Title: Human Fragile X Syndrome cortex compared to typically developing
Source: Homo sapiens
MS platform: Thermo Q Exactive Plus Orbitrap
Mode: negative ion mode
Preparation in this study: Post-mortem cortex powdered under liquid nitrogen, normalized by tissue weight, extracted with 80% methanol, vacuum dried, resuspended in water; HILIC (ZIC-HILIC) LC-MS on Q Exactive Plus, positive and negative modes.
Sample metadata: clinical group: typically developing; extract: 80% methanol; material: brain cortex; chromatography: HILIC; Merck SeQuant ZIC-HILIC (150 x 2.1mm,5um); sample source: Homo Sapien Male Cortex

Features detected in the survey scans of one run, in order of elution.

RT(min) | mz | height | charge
13.00 | 129.091 | 1.9e5 | 1
13.00 | 74.023 | 1.5e5 | -
13.00 | 90.970 | 1.4e5 | -
13.00 | 341.192 | 9.7e4 | -
13.00 | 148.043 | 5.1e4 | -
13.00 | 89.020 | 4.8e4 | -
13.03 | 155.946 | 1.2e5 | 1
13.03 | 153.066 | 7.0e4 | -
13.03 | 234.921 | 4.0e4 | -
13.03 | 117.055 | 3.7e4 | -
13.08 | 173.095 | 4.4e4 | -
13.08 | 120.011 | 3.6e4 | -
13.15 | 154.061 | 2.9e5 | 1
13.15 | 132.085 | 1.6e5 | -
13.15 | 196.089 | 4.5e4 | -
13.17 | 173.110 | 5.2e4 | -
13.17 | 619.306 | 4.1e4 | -
13.17 | 258.082 | 3.8e4 | -
13.18 | 391.180 | 1.0e5 | -
13.20 | 293.063 | 1.9e5 | 1
13.20 | 95.979 | 1.6e5 | -
13.20 | 347.070 | 4.8e4 | -
13.20 | 385.173 | 4.4e4 | -
13.22 | 121.028 | 3.1e5 | -
13.22 | 156.077 | 3.0e5 | 1
13.22 | 347.216 | 1.7e5 | 1
13.22 | 521.328 | 1.7e5 | 1
13.22 | 174.954 | 1.5e5 | -
13.22 | 174.101 | 1.4e5 | -
13.22 | 235.079 | 1.3e5 | -
13.22 | 565.295 | 6.0e4 | -
13.22 | 445.193 | 4.2e4 | 1
13.25 | 391.168 | 6.8e4 | -
13.25 | 131.035 | 6.3e4 | -
13.25 | 543.296 | 4.7e4 | -
13.25 | 175.062 | 4.0e4 | -
13.25 | 107.024 | 3.6e4 | -
13.27 | 271.082 | 6.8e4 | -
13.27 | 145.061 | 6.6e4 | -
13.27 | 173.111 | 6.5e4 | -
